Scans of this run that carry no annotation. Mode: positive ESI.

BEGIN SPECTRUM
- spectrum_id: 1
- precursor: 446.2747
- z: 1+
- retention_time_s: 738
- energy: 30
421.4684 (392) 102.1279 (425) 88.1122 (999) 77.0454 (357) 74.9548 (340)
END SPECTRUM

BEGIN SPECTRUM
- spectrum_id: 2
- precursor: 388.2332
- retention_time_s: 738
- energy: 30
278.8198 (299) 176.0704 (386) 123.0802 (317) 88.1120 (999)
END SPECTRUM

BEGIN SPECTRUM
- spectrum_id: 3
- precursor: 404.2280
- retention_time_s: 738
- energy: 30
305.5991 (595) 168.2748 (640) 164.0761 (661) 107.7941 (616) 88.1120 (999)
82.4944 (566) 81.2612 (545) 63.7998 (594)
END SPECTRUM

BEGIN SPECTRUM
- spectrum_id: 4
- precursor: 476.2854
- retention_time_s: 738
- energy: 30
466.7765 (817) 442.6908 (792) 391.6502 (727) 290.3333 (748) 74.1063 (794)
59.0604 (999) 58.0216 (778)
END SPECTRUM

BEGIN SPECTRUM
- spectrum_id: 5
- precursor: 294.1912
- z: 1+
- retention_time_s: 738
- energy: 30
291.7652 (999) 231.1748 (859) 147.1677 (704) 51.9548 (800)
END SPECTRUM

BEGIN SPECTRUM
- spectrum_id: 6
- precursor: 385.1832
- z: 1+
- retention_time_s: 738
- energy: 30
362.2733 (736) 143.1088 (662) 109.0647 (745) 97.0648 (999) 88.1120 (868)
END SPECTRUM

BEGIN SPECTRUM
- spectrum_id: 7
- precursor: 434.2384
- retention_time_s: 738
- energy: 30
430.2233 (410) 406.4908 (400) 374.2197 (428) 336.9985 (402) 180.1177 (432)
106.0215 (380) 88.1121 (999)
END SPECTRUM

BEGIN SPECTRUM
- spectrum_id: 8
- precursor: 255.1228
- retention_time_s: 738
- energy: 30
191.1064 (999) 171.0201 (828) 139.0223 (794) 123.0806 (929)
END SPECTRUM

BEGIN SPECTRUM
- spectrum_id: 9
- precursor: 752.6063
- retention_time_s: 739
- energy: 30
184.0731 (999) 86.0964 (34)
END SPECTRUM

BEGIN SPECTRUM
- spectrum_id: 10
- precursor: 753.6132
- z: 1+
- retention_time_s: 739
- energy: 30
613.5182 (22) 184.0733 (999) 86.0962 (26)
END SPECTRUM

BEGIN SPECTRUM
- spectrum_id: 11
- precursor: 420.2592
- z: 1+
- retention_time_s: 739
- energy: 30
203.7936 (712) 98.9853 (804) 74.0963 (999) 59.0605 (781)
END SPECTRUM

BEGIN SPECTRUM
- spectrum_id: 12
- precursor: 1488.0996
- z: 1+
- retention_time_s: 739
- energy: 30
772.5873 (116) 184.0731 (999)
END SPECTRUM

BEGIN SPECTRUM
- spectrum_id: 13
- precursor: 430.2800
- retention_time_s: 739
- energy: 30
238.0295 (590) 223.2179 (706) 223.1886 (573) 122.8818 (542) 88.1121 (999)
END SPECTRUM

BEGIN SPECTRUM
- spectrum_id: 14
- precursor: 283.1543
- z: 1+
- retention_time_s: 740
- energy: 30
99.4971 (999)
END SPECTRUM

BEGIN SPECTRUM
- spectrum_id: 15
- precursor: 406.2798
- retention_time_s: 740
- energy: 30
294.7810 (963) 128.4258 (999) 71.4016 (890) 69.3801 (903)
END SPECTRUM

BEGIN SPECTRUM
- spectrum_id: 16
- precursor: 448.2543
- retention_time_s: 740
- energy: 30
338.1306 (259) 143.3736 (253) 111.1666 (280) 110.9000 (232) 110.6884 (226)
110.4665 (229) 90.8524 (241) 88.1121 (999) 79.3600 (282) 50.6313 (274)
END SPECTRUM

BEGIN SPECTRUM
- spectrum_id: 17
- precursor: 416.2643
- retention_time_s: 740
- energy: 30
155.6282 (620) 139.7316 (568) 94.4896 (512) 88.1122 (999) 52.4870 (577)
END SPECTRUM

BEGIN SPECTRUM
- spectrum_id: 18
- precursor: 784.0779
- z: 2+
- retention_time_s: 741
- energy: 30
794.5644 (41) 772.5821 (21) 735.4943 (44) 611.4995 (44) 589.5178 (24)
504.3457 (31) 184.0732 (999)
END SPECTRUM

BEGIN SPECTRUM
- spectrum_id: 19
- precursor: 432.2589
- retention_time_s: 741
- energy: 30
382.6603 (677) 212.0689 (659) 183.8543 (584) 88.1119 (999)
END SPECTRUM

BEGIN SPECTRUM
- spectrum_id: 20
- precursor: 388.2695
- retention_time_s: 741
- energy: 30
355.8073 (257) 343.2247 (257) 146.0739 (268) 88.1121 (999) 83.9136 (247)
END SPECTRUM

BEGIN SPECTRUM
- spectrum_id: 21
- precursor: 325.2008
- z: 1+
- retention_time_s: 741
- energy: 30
257.8726 (748) 255.2482 (999) 236.9205 (744) 196.7666 (716) 118.0549 (779)
100.0915 (808) 74.0708 (743)
END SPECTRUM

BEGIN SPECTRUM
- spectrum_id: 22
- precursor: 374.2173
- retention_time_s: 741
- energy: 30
88.1121 (999) 87.2939 (479) 77.9355 (509) 76.4747 (505) 57.4711 (500)
57.1163 (463) 55.0883 (574) 54.5470 (451) 53.8333 (561)
END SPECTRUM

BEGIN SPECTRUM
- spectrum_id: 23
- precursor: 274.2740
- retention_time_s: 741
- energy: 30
274.2744 (999) 239.1285 (475) 134.1752 (304) 132.0817 (244)
END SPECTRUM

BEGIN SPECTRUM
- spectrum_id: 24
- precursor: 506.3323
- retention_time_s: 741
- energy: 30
457.0895 (867) 364.4505 (663) 346.2921 (648) 204.1844 (618) 162.9499 (667)
161.9476 (622) 88.1124 (999)
END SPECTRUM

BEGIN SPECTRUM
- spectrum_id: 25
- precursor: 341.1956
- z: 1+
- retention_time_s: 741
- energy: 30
136.1308 (828) 126.7597 (826) 123.0799 (999) 117.1038 (819) 54.5867 (738)
51.1903 (862) 51.1307 (946) 50.3433 (870)
END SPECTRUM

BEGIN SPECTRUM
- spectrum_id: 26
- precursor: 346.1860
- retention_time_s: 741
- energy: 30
334.5681 (826) 131.5883 (920) 67.2274 (999) 52.2192 (885)
END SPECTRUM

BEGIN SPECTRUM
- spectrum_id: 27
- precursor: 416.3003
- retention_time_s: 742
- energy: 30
102.1290 (603) 101.0837 (574) 88.1118 (999) 62.9156 (540)
END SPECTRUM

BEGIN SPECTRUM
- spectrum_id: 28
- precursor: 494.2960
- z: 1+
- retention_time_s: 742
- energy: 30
214.9122 (791) 103.6943 (895) 91.9658 (999) 66.3891 (776)
END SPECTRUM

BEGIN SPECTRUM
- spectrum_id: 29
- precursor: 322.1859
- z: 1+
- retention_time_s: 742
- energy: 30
163.8829 (999)
END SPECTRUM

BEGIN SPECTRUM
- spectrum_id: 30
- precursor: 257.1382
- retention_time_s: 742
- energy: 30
61.9907 (999)
END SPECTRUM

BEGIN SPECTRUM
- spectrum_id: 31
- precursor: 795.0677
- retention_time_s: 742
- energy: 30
736.4963 (128) 735.4925 (277) 612.5037 (221) 611.5004 (503) 590.5223 (99)
589.5189 (260) 467.2539 (37) 146.9816 (999) 109.1011 (22) 95.0853 (35)
86.0963 (213)
END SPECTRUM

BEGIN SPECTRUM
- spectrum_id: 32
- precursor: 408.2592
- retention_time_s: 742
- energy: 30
389.7128 (783) 195.1232 (999) 79.5645 (850) 75.0406 (714) 61.8509 (767)
54.7103 (755) 54.6202 (806) 51.6527 (741)
END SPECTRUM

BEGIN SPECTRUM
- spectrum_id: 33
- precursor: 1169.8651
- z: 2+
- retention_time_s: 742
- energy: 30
1390.9520 (39) 795.5714 (155) 794.5623 (333) 773.5973 (62) 772.5802 (102)
736.4940 (80) 735.4937 (188) 612.5043 (62) 611.5104 (169) 590.5217 (40)
589.5191 (112) 505.3436 (54) 504.3465 (129) 490.3333 (74) 198.0897 (44)
185.0768 (39) 184.0732 (999) 176.0877 (34)
END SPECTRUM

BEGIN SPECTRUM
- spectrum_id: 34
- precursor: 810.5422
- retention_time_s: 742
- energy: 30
751.4698 (61) 184.0733 (999) 162.9554 (105) 86.0962 (52)
END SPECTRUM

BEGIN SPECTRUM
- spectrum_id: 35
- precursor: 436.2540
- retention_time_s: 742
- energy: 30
149.0232 (999) 100.0668 (343) 69.3087 (316) 67.8722 (387) 65.4663 (379)
52.8228 (309)
END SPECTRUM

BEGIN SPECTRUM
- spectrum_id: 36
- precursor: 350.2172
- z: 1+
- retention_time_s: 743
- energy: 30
340.1998 (845) 290.3419 (888) 249.0901 (999) 226.7935 (998) 50.9266 (868)
END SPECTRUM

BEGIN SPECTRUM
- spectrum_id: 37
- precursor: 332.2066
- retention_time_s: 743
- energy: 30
102.9565 (785) 88.1117 (999)
END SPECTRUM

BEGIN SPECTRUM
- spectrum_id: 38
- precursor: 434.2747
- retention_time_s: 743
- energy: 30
418.0147 (640) 328.6915 (706) 281.1793 (661) 88.1122 (999) 74.9899 (610)
END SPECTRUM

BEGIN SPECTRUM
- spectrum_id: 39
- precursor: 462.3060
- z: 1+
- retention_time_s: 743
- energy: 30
234.4263 (807) 172.5015 (999) 139.4366 (851) 130.4216 (859) 106.6178 (774)
105.1591 (878) 61.5150 (816)
END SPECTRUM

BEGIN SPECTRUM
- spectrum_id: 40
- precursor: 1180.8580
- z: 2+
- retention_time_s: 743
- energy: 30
1988.0237 (55) 1210.7048 (45) 796.5803 (97) 795.5720 (442) 794.5659 (999)
736.4981 (268) 735.4965 (603) 612.5087 (229) 611.4989 (712) 590.5203 (83)
589.5221 (248) 505.7668 (53) 442.9733 (46)
END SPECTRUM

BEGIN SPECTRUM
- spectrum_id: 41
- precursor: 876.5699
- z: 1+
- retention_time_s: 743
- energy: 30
795.5772 (165) 794.5648 (999) 735.4912 (635) 614.3878 (167) 611.5043 (875)
589.5235 (428) 538.9095 (148) 415.9253 (143) 184.0736 (216) 146.9816 (904)
END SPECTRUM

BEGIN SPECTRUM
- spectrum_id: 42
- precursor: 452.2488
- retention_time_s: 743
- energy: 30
239.1487 (999) 89.0595 (905) 77.0082 (631) 58.9550 (671)
END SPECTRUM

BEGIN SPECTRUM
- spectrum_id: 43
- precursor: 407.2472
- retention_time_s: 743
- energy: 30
265.8479 (942) 221.9129 (999) 64.7058 (924)
END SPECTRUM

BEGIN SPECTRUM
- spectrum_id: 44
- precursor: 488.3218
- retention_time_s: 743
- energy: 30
483.2037 (926) 187.1446 (934) 140.1232 (999) 82.2408 (857) 81.6536 (855)
75.6964 (819)
END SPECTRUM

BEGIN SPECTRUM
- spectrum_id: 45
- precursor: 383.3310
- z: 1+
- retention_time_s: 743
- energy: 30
383.3313 (999) 263.0457 (288) 143.2813 (251) 88.9623 (256) 80.2272 (294)
72.7495 (243)
END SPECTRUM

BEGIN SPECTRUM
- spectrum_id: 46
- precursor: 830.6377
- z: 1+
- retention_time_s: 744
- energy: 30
772.5837 (78) 184.0732 (999)
END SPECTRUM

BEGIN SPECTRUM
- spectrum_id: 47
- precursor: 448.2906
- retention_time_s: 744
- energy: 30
358.6504 (300) 193.9186 (290) 180.3617 (337) 99.7194 (309) 88.1119 (999)
84.7524 (268) 58.8701 (256) 54.7022 (298) 51.3316 (282)
END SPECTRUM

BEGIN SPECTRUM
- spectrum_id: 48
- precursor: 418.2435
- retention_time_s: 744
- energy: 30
247.5150 (738) 120.3021 (633) 88.1123 (999) 51.5288 (745)
END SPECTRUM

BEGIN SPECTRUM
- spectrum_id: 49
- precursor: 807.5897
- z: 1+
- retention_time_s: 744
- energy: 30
618.5555 (921) 617.5532 (481) 591.5355 (999) 184.0727 (908) 146.9827 (451)
END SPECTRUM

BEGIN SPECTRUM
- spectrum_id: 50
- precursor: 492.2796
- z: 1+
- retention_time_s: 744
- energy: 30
156.2729 (401) 116.6101 (361) 108.6525 (360) 102.1281 (999) 95.1090 (406)
69.4680 (395) 62.2359 (353) 59.0604 (439) 53.8409 (452)
END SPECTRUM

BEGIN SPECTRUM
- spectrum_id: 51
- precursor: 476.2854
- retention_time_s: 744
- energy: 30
454.2379 (841) 415.8870 (831) 387.1024 (952) 310.3689 (999) 302.9476 (799)
194.8019 (981) 95.0851 (974) 65.9132 (749)
END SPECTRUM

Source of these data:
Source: Caenorhabditis elegans
Instrument: Thermo Orbitrap ID-X Tribrid
Study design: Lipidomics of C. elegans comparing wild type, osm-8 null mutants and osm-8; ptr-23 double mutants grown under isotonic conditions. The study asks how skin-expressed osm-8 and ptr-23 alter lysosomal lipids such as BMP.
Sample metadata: material: whole worms (day 1 adults); time: day 1 adult; method: positive mode lipidomics, C18; medium: NGM plates with OP50, 51 mM NaCl; genotype: osm-8(dr170) mutant
Project: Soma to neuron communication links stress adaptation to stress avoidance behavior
